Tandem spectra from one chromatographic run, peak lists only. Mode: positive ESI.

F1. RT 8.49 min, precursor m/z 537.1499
No.	m/z	height
1	223.0639	57
2	224.0654	12
3	225.0441	64
4	266.9981	29
5	281.0496	14
6	285.0106	99
7	286.0081	30
8	287.0055	13
9	299.0617	87
10	300.0607	21
11	303.0203	15
12	355.0703	100
13	356.0683	34
14	357.0659	21

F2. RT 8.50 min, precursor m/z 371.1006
No.	m/z	height
1	225.0444	6
2	266.9998	47
3	267.9999	15
4	268.9802	35
5	269.9778	7
6	281.0532	17
7	283.0329	7
8	285.0103	100
9	286.0090	19
10	287.0067	17
11	299.0612	50
12	300.0588	8
13	301.0570	7
14	303.0209	20

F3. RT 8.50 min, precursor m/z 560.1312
No.	m/z	height
1	223.0650	6
2	225.0602	13
3	227.0388	7
4	228.0429	6
5	268.9925	5
6	287.0074	8
7	288.0029	6
8	300.0613	7
9	301.0609	14
10	302.0620	10
11	357.0679	19
12	358.0644	12
13	359.0714	5
14	560.1308	100

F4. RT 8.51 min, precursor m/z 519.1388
No.	m/z	height
1	221.0870	6
2	225.0417	17
3	227.0427	7
4	239.0936	6
5	281.0502	19
6	282.0488	6
7	283.0328	22
8	299.0627	100
9	300.0638	21
10	301.0574	9
11	326.9626	17
12	344.9744	40
13	345.9798	7
14	359.0219	7

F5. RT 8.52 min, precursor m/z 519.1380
No.	m/z	height
1	221.0868	7
2	225.0454	18
3	267.0073	7
4	281.0524	32
5	282.0466	9
6	283.0391	8
7	299.0621	100
8	300.0628	23
9	301.0613	8
10	326.9641	12
11	327.9667	13
12	344.9778	19
13	345.9727	10
14	359.0263	8

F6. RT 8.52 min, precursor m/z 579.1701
No.	m/z	height
1	229.0020	17
2	281.0462	45
3	281.0723	15
4	283.0377	15
5	299.0586	100
6	300.0731	17
7	301.0532	17
8	326.9668	15
9	327.9707	22
10	344.9697	21
11	346.9788	22
12	359.0309	19
13	417.0225	19
14	502.3235	17

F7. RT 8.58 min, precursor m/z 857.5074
No.	m/z	height
1	183.0785	14
2	262.0463	16
3	283.0168	100
4	480.3270	12
5	502.3254	17
6	503.3260	14
7	526.2584	13
8	575.5044	39
9	599.5031	68
10	603.5469	11
11	745.4721	17
12	804.5540	29
13	805.5671	11
14	857.5187	18

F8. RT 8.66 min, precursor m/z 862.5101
No.	m/z	height
1	262.0541	22
2	283.0205	18
3	599.5084	13
4	600.4969	28
5	602.5249	12
6	621.4836	42
7	622.4910	27
8	745.4762	78
9	746.4847	28
10	747.4849	10
11	804.5502	100
12	805.5597	39
13	806.5651	19
14	826.4526	19

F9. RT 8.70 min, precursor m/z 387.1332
No.	m/z	height
1	225.0441	6
2	265.0168	6
3	266.9957	4
4	281.0502	30
5	282.0549	10
6	283.0256	9
7	285.0183	4
8	299.0604	100
9	300.0677	16
10	301.0607	11
11	303.1182	4
12	305.0116	5
13	331.8977	7
14	358.0700	6

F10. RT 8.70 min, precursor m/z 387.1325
No.	m/z	height
1	207.0380	4
2	225.0424	5
3	227.0215	4
4	229.0075	3
5	265.0180	5
6	266.9993	6
7	268.0058	4
8	281.0524	21
9	282.0514	4
10	283.0282	17
11	285.0188	3
12	299.0609	100
13	300.0652	21
14	301.0589	19

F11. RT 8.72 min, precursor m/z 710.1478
No.	m/z	height
1	223.0626	7
2	227.0404	6
3	287.0066	8
4	299.0649	12
5	300.0569	5
6	301.0647	16
7	355.0699	6
8	356.0670	10
9	357.0722	11
10	359.0299	6
11	361.0231	13
12	375.0861	6
13	431.0848	6
14	710.1496	100

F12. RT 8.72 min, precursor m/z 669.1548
No.	m/z	height
1	223.0606	26
2	225.0423	22
3	268.9792	20
4	282.0531	28
5	283.0390	23
6	285.0108	39
7	286.0081	25
8	287.0009	18
9	299.0623	46
10	300.0632	30
11	355.0703	100
12	356.0654	51
13	359.0283	20
14	373.0842	32

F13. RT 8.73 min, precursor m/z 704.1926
No.	m/z	height
1	184.0732	89
2	223.0634	46
3	225.0448	28
4	266.9963	12
5	281.0509	15
6	285.0100	14
7	299.0615	65
8	300.0604	20
9	341.0180	17
10	355.0697	100
11	356.0714	23
12	357.0641	13
13	359.0276	27
14	429.0872	25

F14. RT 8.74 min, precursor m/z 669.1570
No.	m/z	height
1	223.0639	22
2	225.0416	30
3	268.9823	18
4	281.0487	37
5	285.0118	19
6	286.0085	24
7	299.0588	38
8	300.0634	38
9	355.0685	100
10	356.0725	23
11	357.0580	20
12	429.0897	30
13	575.4909	18
14	666.5085	16

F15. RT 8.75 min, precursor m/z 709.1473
No.	m/z	height
1	184.0756	11
2	192.9954	6
3	224.0632	6
4	286.0070	9
5	299.0590	10
6	300.0614	10
7	355.0648	13
8	356.0668	8
9	357.0658	20
10	359.0603	7
11	360.6546	8
12	362.0284	7
13	373.1166	7
14	709.1469	100

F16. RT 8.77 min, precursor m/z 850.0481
No.	m/z	height
1	263.2506	8
2	280.0171	6
3	296.2034	7
4	469.3705	6
5	502.3371	6
6	575.5009	35
7	576.5136	16
8	589.5203	8
9	707.2513	6
10	721.5012	6
11	776.4323	5
12	807.9999	100
13	846.1068	16
14	848.1055	6

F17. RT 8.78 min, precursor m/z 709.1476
No.	m/z	height
1	223.0621	8
2	225.0462	5
3	227.0382	5
4	299.0653	4
5	301.0607	4
6	355.0720	19
7	356.0707	12
8	357.0673	24
9	358.0716	6
10	359.0320	4
11	361.0250	10
12	430.0869	5
13	431.0874	7
14	709.1486	100

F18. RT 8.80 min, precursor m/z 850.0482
No.	m/z	height
1	182.0409	8
2	285.9486	7
3	355.0682	9
4	396.9952	9
5	575.4985	48
6	576.4904	7
7	709.1418	9
8	808.0020	100
9	809.0006	13
10	812.4200	9
11	816.4167	8
12	847.1076	11
13	847.5510	8
14	848.1106	7

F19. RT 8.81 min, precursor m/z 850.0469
No.	m/z	height
1	184.0789	9
2	293.9819	7
3	575.5019	63
4	576.4970	15
5	590.5089	6
6	599.5062	6
7	621.4951	6
8	626.5004	7
9	745.4857	11
10	776.4630	6
11	804.5323	11
12	808.0035	100
13	808.9996	41
14	847.1074	17

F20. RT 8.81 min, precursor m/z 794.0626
No.	m/z	height
1	184.0756	100
2	185.0777	31
3	509.2773	11
4	577.5122	35
5	599.4952	27
6	600.5048	12
7	605.5472	13
8	606.5460	14
9	621.4990	30
10	745.4690	36
11	746.4824	16
12	782.5762	38
13	783.5604	15
14	784.5862	12

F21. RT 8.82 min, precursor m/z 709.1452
No.	m/z	height
1	184.0793	18
2	223.0634	29
3	227.0268	17
4	299.0685	15
5	300.0633	20
6	301.0518	16
7	355.0685	18
8	356.0734	15
9	357.0585	23
10	359.0350	15
11	375.1180	16
12	429.1060	18
13	561.1989	14
14	709.1545	100

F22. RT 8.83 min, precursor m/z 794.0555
No.	m/z	height
1	184.0729	100
2	184.1010	12
3	185.0736	23
4	577.5179	32
5	578.5195	40
6	599.5074	27
7	606.5609	13
8	621.4817	35
9	745.4868	20
10	746.4777	12
11	782.5497	14
12	782.5876	12
13	783.5787	28
14	790.6229	16

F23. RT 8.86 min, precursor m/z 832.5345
No.	m/z	height
1	243.0497	9
2	262.1537	9
3	264.9887	7
4	313.0453	7
5	313.2827	7
6	475.2173	7
7	575.5051	100
8	576.5036	20
9	621.4899	10
10	622.4810	6
11	745.4814	6
12	747.5104	7
13	804.5402	12
14	832.5239	8

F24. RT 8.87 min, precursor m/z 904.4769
No.	m/z	height
1	184.0727	12
2	257.9607	11
3	284.0036	9
4	305.9813	100
5	306.9826	10
6	599.5093	11
7	738.5042	9
8	759.4755	12
9	760.4825	21
10	782.5611	9
11	802.5542	11
12	804.5342	18
13	818.3982	10
14	904.4773	58

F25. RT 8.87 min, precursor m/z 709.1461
No.	m/z	height
1	263.2283	13
2	268.9802	13
3	355.0626	13
4	356.0723	13
5	357.0660	19
6	359.0578	17
7	361.0244	18
8	385.3134	15
9	431.0823	36
10	431.3486	14
11	568.5029	14
12	692.1876	16
13	705.3961	14
14	709.1499	100

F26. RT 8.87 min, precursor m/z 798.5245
No.	m/z	height
1	184.0759	100
2	259.9466	15
3	263.2271	17
4	570.2541	24
5	575.5099	21
6	589.4984	17
7	599.5015	88
8	600.5080	44
9	613.5049	17
10	620.4673	15
11	621.4788	24
12	622.4969	43
13	667.5194	28
14	795.2879	17

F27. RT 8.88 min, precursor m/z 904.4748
No.	m/z	height
1	184.0720	13
2	219.1003	16
3	284.0000	14
4	303.9824	12
5	305.9794	100
6	306.9813	51
7	360.1498	12
8	502.3329	15
9	505.1383	13
10	597.4741	23
11	638.2253	15
12	804.5511	14
13	901.6948	14
14	904.4769	83

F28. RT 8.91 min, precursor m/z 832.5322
No.	m/z	height
1	239.0897	8
2	239.2300	6
3	259.1526	7
4	337.2748	6
5	391.2798	8
6	575.5024	100
7	576.5036	17
8	599.5087	11
9	601.5011	7
10	621.4841	9
11	748.4931	11
12	760.4788	9
13	804.5594	19
14	829.4977	7

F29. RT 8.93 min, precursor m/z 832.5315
No.	m/z	height
1	184.0753	17
2	189.1682	15
3	229.2287	11
4	296.9556	11
5	549.4931	11
6	575.5045	100
7	576.5087	48
8	576.6224	11
9	577.5100	26
10	591.0032	10
11	599.5016	18
12	621.4908	30
13	649.5163	10
14	804.5461	19

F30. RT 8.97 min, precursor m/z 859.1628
No.	m/z	height
1	245.2218	9
2	283.0189	57
3	299.0580	12
4	356.0745	12
5	357.0655	12
6	507.0775	11
7	575.4979	18
8	599.4979	40
9	601.5212	9
10	622.4939	10
11	739.5107	11
12	804.5496	27
13	857.5236	12
14	859.1610	100

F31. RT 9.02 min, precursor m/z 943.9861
No.	m/z	height
1	282.2789	12
2	293.2029	13
3	297.0051	13
4	325.0078	24
5	412.0108	12
6	502.3275	15
7	583.3781	14
8	782.5657	12
9	804.5561	100
10	805.5562	41
11	806.5362	14
12	808.5834	11
13	900.3765	18
14	943.9963	55

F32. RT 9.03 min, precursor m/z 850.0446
No.	m/z	height
1	299.0603	5
2	371.1238	5
3	478.3116	5
4	575.4962	30
5	576.5064	11
6	591.5336	6
7	670.8703	5
8	771.1766	5
9	773.6132	5
10	808.0078	100
11	808.9974	21
12	846.6419	5
13	847.6035	5
14	847.6652	11

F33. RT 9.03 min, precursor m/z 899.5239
No.	m/z	height
1	268.0044	62
2	283.9996	100
3	286.0033	25
4	305.9789	46
5	409.2080	20
6	502.3337	26
7	521.1341	23
8	584.2418	24
9	585.2419	20
10	599.5046	41
11	601.5267	22
12	634.6676	22
13	760.4806	30
14	761.4744	19

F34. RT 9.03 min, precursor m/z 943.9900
No.	m/z	height
1	184.0665	19
2	324.9980	44
3	397.8978	20
4	571.2966	17
5	600.5022	21
6	682.6318	21
7	683.6396	15
8	802.5528	16
9	803.5595	16
10	804.5576	100
11	805.5514	93
12	806.5525	26
13	941.0493	20
14	943.9962	41

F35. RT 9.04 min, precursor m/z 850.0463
No.	m/z	height
1	223.0646	11
2	264.2378	8
3	299.0571	6
4	355.0679	13
5	415.0396	9
6	418.9971	11
7	469.1294	6
8	474.9948	7
9	575.4986	26
10	576.5042	7
11	808.0001	100
12	809.0014	31
13	846.6499	6
14	847.6600	8

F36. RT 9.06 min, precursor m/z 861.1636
No.	m/z	height
1	283.0202	25
2	373.0991	7
3	416.0382	7
4	575.5114	10
5	599.5076	16
6	601.5062	12
7	621.4812	10
8	622.4981	7
9	745.4736	22
10	804.5508	26
11	805.5576	19
12	843.3943	7
13	859.1663	100
14	861.1626	86

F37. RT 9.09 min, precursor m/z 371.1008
No.	m/z	height
1	265.0203	8
2	266.9999	35
3	268.9784	22
4	269.9761	7
5	270.9756	6
6	281.0490	11
7	283.0309	13
8	285.0095	100
9	286.0098	19
10	287.0091	11
11	299.0622	51
12	300.0648	8
13	301.0583	11
14	303.0206	25

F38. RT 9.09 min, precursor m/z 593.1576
No.	m/z	height
1	221.0838	21
2	239.0952	51
3	240.0954	16
4	266.9973	40
5	268.9814	17
6	281.0513	18
7	285.0097	100
8	286.0077	19
9	299.0621	43
10	303.0192	18
11	355.0708	72
12	356.0733	22
13	400.9847	27
14	418.9973	14

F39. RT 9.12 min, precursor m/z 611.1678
No.	m/z	height
1	223.0667	18
2	225.0417	25
3	267.0007	17
4	281.0513	12
5	285.0103	71
6	286.0076	15
7	299.0622	25
8	303.0201	18
9	355.0697	100
10	356.0728	34
11	359.0278	26
12	360.0274	18
13	371.1051	14
14	373.0815	14

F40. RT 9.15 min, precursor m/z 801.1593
No.	m/z	height
1	184.0716	18
2	239.0959	14
3	299.0646	14
4	355.0762	12
5	359.0298	10
6	418.9968	13
7	590.5191	11
8	599.5026	71
9	600.5081	23
10	601.5118	12
11	621.4816	100
12	622.4864	19
13	745.4774	60
14	746.4888	13

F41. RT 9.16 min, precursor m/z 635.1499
No.	m/z	height
1	223.0629	12
2	225.0607	6
3	226.0444	8
4	289.9998	6
5	305.0285	6
6	310.3065	5
7	357.0649	12
8	359.0519	7
9	387.2413	9
10	461.3150	5
11	489.2487	6
12	633.1514	100
13	633.4431	5
14	635.1474	42

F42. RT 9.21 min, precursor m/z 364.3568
No.	m/z	height
1	167.9949	11
2	181.1927	12
3	184.0745	20
4	195.1724	12
5	202.1655	17
6	212.2023	31
7	224.2008	11
8	225.2001	14
9	247.2429	10
10	282.2809	38
11	284.2972	23
12	309.2990	9
13	346.2643	15
14	364.3587	100

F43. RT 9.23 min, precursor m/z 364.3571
No.	m/z	height
1	164.1738	17
2	208.2086	7
3	210.1810	10
4	228.2228	14
5	247.2522	10
6	248.2477	13
7	265.2432	10
8	282.2710	15
9	282.2914	11
10	283.2846	9
11	284.2956	24
12	294.1649	14
13	322.3094	7
14	364.3542	100

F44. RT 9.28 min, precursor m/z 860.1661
No.	m/z	height
1	283.0205	17
2	356.0733	5
3	359.0271	7
4	359.0537	5
5	360.0249	6
6	361.0265	13
7	362.0319	6
8	416.0370	5
9	417.0378	7
10	599.5029	5
11	621.4929	7
12	745.4743	4
13	857.4998	6
14	860.1666	100

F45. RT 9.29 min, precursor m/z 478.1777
No.	m/z	height
1	207.0302	21
2	225.0464	66
3	227.0198	21
4	239.0938	34
5	281.0540	35
6	282.0569	16
7	285.0111	40
8	286.0085	18
9	299.0624	100
10	300.0634	49
11	301.0606	29
12	303.1956	19
13	355.0738	29
14	357.0646	16

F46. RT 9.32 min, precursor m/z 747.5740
No.	m/z	height
1	184.0736	56
2	241.0719	12
3	263.2279	8
4	265.2545	13
5	299.0574	9
6	310.3141	7
7	413.2690	10
8	602.5140	14
9	603.5355	76
10	604.5376	34
11	605.5452	69
12	606.5508	23
13	745.6161	9
14	747.5773	100

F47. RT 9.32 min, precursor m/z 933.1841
No.	m/z	height
1	269.8947	14
2	281.0141	13
3	299.0587	17
4	301.0568	15
5	355.0637	18
6	415.0412	17
7	417.0325	14
8	418.9942	14
9	461.9470	17
10	475.0025	14
11	476.0111	13
12	477.9973	13
13	760.4824	21
14	933.1838	100

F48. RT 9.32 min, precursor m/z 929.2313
No.	m/z	height
1	223.0625	78
2	224.0660	44
3	299.0608	84
4	355.0677	100
5	357.0728	45
6	371.1009	68
7	415.0394	65
8	417.0424	45
9	418.9942	52
10	474.9976	47
11	490.0504	39
12	549.0327	51
13	563.0800	50
14	575.4985	67

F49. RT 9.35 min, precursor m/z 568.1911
No.	m/z	height
1	223.0643	27
2	225.0432	17
3	237.0794	100
4	238.0793	28
5	281.0514	31
6	283.0485	13
7	285.0103	36
8	286.0113	14
9	299.0621	95
10	300.0576	18
11	355.0694	62
12	356.0738	16
13	357.0677	12
14	359.0271	20

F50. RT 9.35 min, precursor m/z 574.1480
No.	m/z	height
1	194.0201	27
2	237.0758	38
3	238.0831	25
4	239.0744	70
5	240.0782	30
6	284.0580	33
7	285.0098	38
8	299.0626	42
9	301.0581	29
10	302.0650	56
11	359.0612	27
12	362.0260	35
13	411.9359	28
14	574.1457	100

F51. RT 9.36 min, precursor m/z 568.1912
No.	m/z	height
1	223.0641	31
2	225.0433	26
3	237.0788	100
4	238.0794	14
5	266.9979	17
6	281.0495	26
7	282.2806	11
8	285.0147	33
9	299.0646	89
10	300.0629	21
11	310.3103	14
12	355.0693	52
13	359.0346	15
14	415.0328	13

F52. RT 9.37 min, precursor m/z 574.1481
No.	m/z	height
1	177.1702	24
2	225.0659	33
3	226.0603	26
4	238.0743	32
5	239.0798	43
6	269.9863	25
7	285.0075	27
8	300.0578	39
9	301.0631	36
10	302.0460	27
11	339.2943	24
12	355.0727	25
13	357.0695	37
14	574.1412	100

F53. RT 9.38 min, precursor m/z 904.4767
No.	m/z	height
1	267.9995	16
2	284.0009	51
3	285.9949	12
4	286.9914	12
5	305.9802	100
6	306.9801	31
7	355.0775	12
8	603.5331	15
9	637.4577	12
10	717.4444	13
11	738.4916	13
12	759.4586	11
13	761.4893	12
14	904.4675	64

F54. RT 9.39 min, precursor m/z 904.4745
No.	m/z	height
1	268.0063	10
2	284.0000	10
3	305.9804	100
4	306.9849	17
5	322.9915	7
6	346.1700	7
7	543.1916	7
8	575.5083	10
9	606.5465	6
10	738.5168	11
11	758.4741	11
12	760.4857	10
13	805.5595	7
14	904.4739	42

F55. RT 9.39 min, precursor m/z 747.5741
No.	m/z	height
1	184.0706	52
2	185.0742	8
3	263.2357	9
4	265.2548	6
5	339.2884	9
6	602.5140	6
7	603.5304	39
8	604.5331	32
9	605.5455	50
10	606.5507	20
11	609.5273	6
12	745.0457	6
13	745.5504	13
14	747.5721	100

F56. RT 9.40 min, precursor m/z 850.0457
No.	m/z	height
1	262.0104	7
2	299.0598	8
3	304.0061	7
4	305.9851	7
5	355.0715	12
6	400.9859	6
7	417.0341	7
8	537.1823	6
9	575.4982	40
10	576.5089	19
11	808.0017	100
12	809.0022	37
13	847.6307	14
14	848.0928	7

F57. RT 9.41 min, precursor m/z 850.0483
No.	m/z	height
1	185.0723	6
2	213.1789	7
3	223.0658	22
4	277.1276	7
5	299.0642	12
6	303.9841	7
7	305.9844	13
8	355.0674	28
9	373.0797	8
10	575.5052	64
11	576.5090	12
12	808.0023	100
13	809.0029	17
14	847.6213	10

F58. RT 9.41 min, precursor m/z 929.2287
No.	m/z	height
1	223.0636	54
2	299.0600	60
3	355.0695	100
4	357.0876	31
5	359.0277	80
6	361.0227	28
7	371.1039	28
8	415.0343	51
9	418.9935	43
10	420.9954	45
11	429.0904	42
12	475.0036	28
13	477.0036	28
14	489.0557	59

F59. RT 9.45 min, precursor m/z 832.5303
No.	m/z	height
1	209.0010	6
2	263.2410	6
3	284.8077	6
4	336.2430	8
5	417.9511	6
6	470.2553	6
7	535.3215	7
8	575.5037	100
9	576.5085	25
10	577.5027	16
11	600.4999	11
12	617.5046	6
13	646.5060	6
14	804.5460	6

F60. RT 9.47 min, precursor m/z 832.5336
No.	m/z	height
1	184.0697	5
2	239.2391	9
3	263.2375	13
4	282.8321	4
5	337.2827	5
6	343.0036	5
7	575.5041	100
8	576.5095	27
9	599.5034	8
10	600.4991	6
11	601.5137	5
12	603.5317	4
13	616.4896	9
14	617.5897	6

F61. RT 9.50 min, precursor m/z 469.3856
No.	m/z	height
1	195.0621	12
2	231.2107	7
3	284.8127	7
4	369.7860	7
5	395.1252	7
6	419.3609	4
7	434.2935	12
8	467.3084	8
9	469.3876	100

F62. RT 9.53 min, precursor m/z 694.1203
No.	m/z	height
1	225.0588	8
2	280.1919	8
3	362.0223	9
4	401.9855	10
5	420.9890	8
6	449.2790	9
7	492.9630	9
8	575.5070	29
9	576.5048	25
10	577.5060	12
11	598.4901	9
12	599.5094	13
13	691.4752	27
14	694.1142	100

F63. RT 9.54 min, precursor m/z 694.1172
No.	m/z	height
1	263.2333	39
2	265.2591	33
3	310.3048	26
4	333.1612	29
5	355.0631	30
6	363.2521	27
7	393.2591	36
8	575.4999	63
9	576.5029	35
10	597.4885	91
11	598.4858	27
12	599.4935	39
13	691.5125	32
14	694.1177	100

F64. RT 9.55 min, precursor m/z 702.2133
No.	m/z	height
1	184.0728	12
2	223.0637	19
3	225.0452	14
4	281.0494	13
5	285.0092	26
6	287.0047	10
7	299.0628	45
8	341.0208	13
9	355.0698	100
10	356.0737	15
11	359.0260	32
12	360.0306	10
13	371.1007	11
14	429.0871	12

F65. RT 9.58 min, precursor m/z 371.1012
No.	m/z	height
1	225.0445	20
2	266.9976	72
3	267.9957	12
4	268.9775	53
5	269.9750	16
6	281.0492	26
7	283.0293	20
8	285.0095	100
9	286.0081	45
10	287.0089	18
11	299.0641	44
12	300.0655	16
13	303.0197	32
14	305.0216	17

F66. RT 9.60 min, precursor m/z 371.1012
No.	m/z	height
1	168.0108	14
2	223.0665	15
3	243.0396	16
4	251.8870	13
5	267.0000	82
6	269.9828	14
7	270.9727	14
8	281.0526	30
9	285.0096	100
10	286.0073	28
11	299.0645	32
12	303.0244	19
13	304.0315	16
14	306.0286	13

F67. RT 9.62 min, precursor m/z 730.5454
No.	m/z	height
1	184.0729	100
2	253.2563	20
3	263.2386	15
4	306.2796	15
5	307.2829	9
6	337.2780	17
7	339.2839	12
8	587.5236	11
9	589.5233	75
10	590.5192	43
11	591.5397	23
12	727.4722	25
13	727.9616	17
14	728.4855	11

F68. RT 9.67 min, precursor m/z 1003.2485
No.	m/z	height
1	223.0634	52
2	239.0994	25
3	299.0640	51
4	355.0678	100
5	356.0715	46
6	357.0652	31
7	359.0299	33
8	429.0890	42
9	430.0864	35
10	474.9988	25
11	476.9999	24
12	489.0548	33
13	563.0753	43
14	637.0887	27

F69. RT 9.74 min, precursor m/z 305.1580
No.	m/z	height
1	189.1499	12
2	201.1221	9
3	215.8877	16
4	216.0323	11
5	254.9046	5
6	257.2319	13
7	305.1612	100

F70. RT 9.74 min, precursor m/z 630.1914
No.	m/z	height
1	223.0633	60
2	225.0408	52
3	266.9958	30
4	285.0131	42
5	299.0616	100
6	301.0606	30
7	343.0229	28
8	355.0714	82
9	356.0717	30
10	357.0651	24
11	359.0832	24
12	371.0971	47
13	373.0872	33
14	429.0795	25

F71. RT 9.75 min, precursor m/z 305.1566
No.	m/z	height
1	222.1842	10
2	235.8896	10
3	245.0274	8
4	248.1321	9
5	260.1970	10
6	291.1591	11
7	305.1574	100

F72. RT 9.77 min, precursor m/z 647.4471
No.	m/z	height
1	194.8571	11
2	295.2082	11
3	312.2928	9
4	362.3444	20
5	377.0385	12
6	380.1473	9
7	391.2014	25
8	467.3557	11
9	487.2459	10
10	489.3573	26
11	519.3660	13
12	520.3021	11
13	603.4213	17
14	647.4421	100

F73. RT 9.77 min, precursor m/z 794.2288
No.	m/z	height
1	223.0675	17
2	228.0212	15
3	286.0090	22
4	299.0611	55
5	300.0621	17
6	355.0702	100
7	356.0732	36
8	357.0662	20
9	359.0311	24
10	360.0297	15
11	373.0829	18
12	429.0939	27
13	430.0910	15
14	577.5230	14

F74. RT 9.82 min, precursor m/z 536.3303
No.	m/z	height
1	177.0072	14
2	226.0360	14
3	253.0415	76
4	254.0489	19
5	267.0049	18
6	269.0028	16
7	282.2722	45
8	297.0800	14
9	309.1067	100
10	309.3253	16
11	310.1050	41
12	365.1691	78
13	429.0778	14
14	515.3378	14

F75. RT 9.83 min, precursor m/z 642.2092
No.	m/z	height
1	223.0639	19
2	225.0429	18
3	237.0790	69
4	238.0807	13
5	266.9965	12
6	281.0500	13
7	285.0102	48
8	299.0615	56
9	300.0636	14
10	341.0152	12
11	355.0706	100
12	356.0705	26
13	357.0679	20
14	359.0265	35

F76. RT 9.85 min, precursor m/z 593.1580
No.	m/z	height
1	225.0424	17
2	239.0941	70
3	240.0963	15
4	266.9975	31
5	281.0514	23
6	285.0099	100
7	299.0602	82
8	300.0586	21
9	303.0161	26
10	355.0711	76
11	356.0695	33
12	400.9850	25
13	415.0422	16
14	418.9938	29

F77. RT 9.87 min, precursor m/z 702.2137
No.	m/z	height
1	239.0939	41
2	240.0969	42
3	264.2750	63
4	282.2856	83
5	285.0031	34
6	299.0610	33
7	300.0704	33
8	355.0701	71
9	356.0751	41
10	359.0259	100
11	360.0327	81
12	417.0461	30
13	491.0620	31
14	563.5038	51

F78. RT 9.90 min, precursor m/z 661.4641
No.	m/z	height
1	189.1629	10
2	195.1047	9
3	296.2814	11
4	405.2283	31
5	467.3646	12
6	469.3687	8
7	489.3522	44
8	490.3509	8
9	495.2591	13
10	552.3380	9
11	607.4007	11
12	658.6320	15
13	659.5616	9
14	661.4600	100

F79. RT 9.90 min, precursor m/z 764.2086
No.	m/z	height
1	184.0732	63
2	223.0642	37
3	299.0655	62
4	344.9831	22
5	355.0692	100
6	356.0714	37
7	357.0689	35
8	359.0261	38
9	400.9832	28
10	415.0329	24
11	419.0006	44
12	489.0552	23
13	575.5052	30
14	576.5120	28

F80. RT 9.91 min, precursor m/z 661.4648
No.	m/z	height
1	177.1038	23
2	195.1015	19
3	198.1513	14
4	234.1756	17
5	281.1961	19
6	337.3505	16
7	393.9368	16
8	489.3538	57
9	491.0797	12
10	495.4677	18
11	551.3341	14
12	561.4816	12
13	582.4704	13
14	661.4683	100

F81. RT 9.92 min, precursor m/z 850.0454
No.	m/z	height
1	267.9487	5
2	304.9303	5
3	317.0710	4
4	353.0934	5
5	360.0329	6
6	415.0351	6
7	478.3333	4
8	502.3534	4
9	515.4824	5
10	575.5007	30
11	576.5018	4
12	584.1951	5
13	807.9993	100
14	809.0020	16

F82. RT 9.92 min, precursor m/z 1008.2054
No.	m/z	height
1	226.0461	16
2	355.0666	35
3	356.0702	28
4	357.0665	32
5	359.0345	16
6	415.0409	18
7	417.0370	36
8	420.9873	13
9	429.0948	14
10	431.0850	18
11	508.0714	16
12	550.0176	17
13	565.0670	18
14	1008.2064	100

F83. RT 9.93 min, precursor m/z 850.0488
No.	m/z	height
1	272.0447	9
2	277.9592	7
3	295.9810	8
4	313.2684	8
5	322.9338	7
6	489.0569	10
7	575.4964	51
8	722.6350	11
9	808.0001	100
10	809.0024	37
11	816.4149	8
12	846.7097	8
13	847.6138	11
14	847.6661	9

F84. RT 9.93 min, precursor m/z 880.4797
No.	m/z	height
1	266.9904	12
2	283.9927	11
3	285.0049	29
4	303.9874	17
5	305.9801	100
6	306.9784	28
7	362.0312	13
8	504.3734	12
9	575.4984	16
10	576.5005	26
11	607.2482	12
12	723.6362	18
13	877.7422	18
14	880.4695	44

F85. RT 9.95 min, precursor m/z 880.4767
No.	m/z	height
1	248.0316	13
2	266.9927	21
3	303.9944	12
4	305.9803	100
5	306.9792	11
6	373.3428	12
7	478.9623	12
8	506.4023	11
9	575.4911	25
10	605.5197	18
11	722.6287	16
12	761.4146	11
13	877.7131	12
14	880.4787	55

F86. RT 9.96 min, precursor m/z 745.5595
No.	m/z	height
1	239.0534	12
2	276.2738	6
3	461.9498	4
4	601.5099	5
5	602.5272	9
6	603.5288	17
7	604.5426	9
8	605.5491	10
9	606.5565	5
10	633.4368	30
11	741.4919	7
12	742.5007	6
13	743.5139	16
14	745.5627	100

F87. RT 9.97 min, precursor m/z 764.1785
No.	m/z	height
1	184.0728	79
2	223.0621	63
3	299.0658	54
4	355.0683	100
5	400.9839	63
6	401.9813	46
7	415.0433	57
8	419.9937	42
9	475.0040	81
10	477.0021	48
11	489.0573	58
12	534.9623	44
13	536.9794	45
14	576.5085	59

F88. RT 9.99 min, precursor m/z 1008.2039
No.	m/z	height
1	301.0546	19
2	355.0692	32
3	357.0603	30
4	359.0302	19
5	360.0379	24
6	361.0237	14
7	400.9850	13
8	417.0366	21
9	418.0327	15
10	419.0255	13
11	474.9997	17
12	491.0534	36
13	492.0464	16
14	1008.2020	100

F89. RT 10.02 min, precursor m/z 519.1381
No.	m/z	height
1	225.0437	14
2	239.0942	11
3	265.0197	7
4	281.0533	22
5	282.0514	7
6	283.0298	17
7	299.0608	100
8	300.0600	28
9	301.0597	15
10	326.9661	15
11	344.9754	30
12	345.9790	12
13	359.0283	6
14	360.0276	7

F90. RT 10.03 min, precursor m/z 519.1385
No.	m/z	height
1	225.0405	10
2	239.0391	8
3	266.9984	13
4	281.0498	34
5	282.0496	9
6	284.0302	14
7	299.0604	100
8	300.0613	48
9	301.0597	23
10	326.9687	14
11	344.9777	19
12	345.9854	16
13	346.9829	9
14	359.0311	9

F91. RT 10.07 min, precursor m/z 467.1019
No.	m/z	height
1	207.0205	4
2	223.0598	5
3	225.0335	5
4	226.0492	5
5	227.0452	12
6	300.0609	7
7	343.0066	11
8	344.0198	6
9	359.0309	11
10	360.0207	8
11	361.0264	15
12	362.0278	10
13	363.0218	7
14	467.1022	100

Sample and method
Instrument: maXis
This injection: method: C18 reversed phase, ESI, maXis Q-TOF; run type: blank
Dataset: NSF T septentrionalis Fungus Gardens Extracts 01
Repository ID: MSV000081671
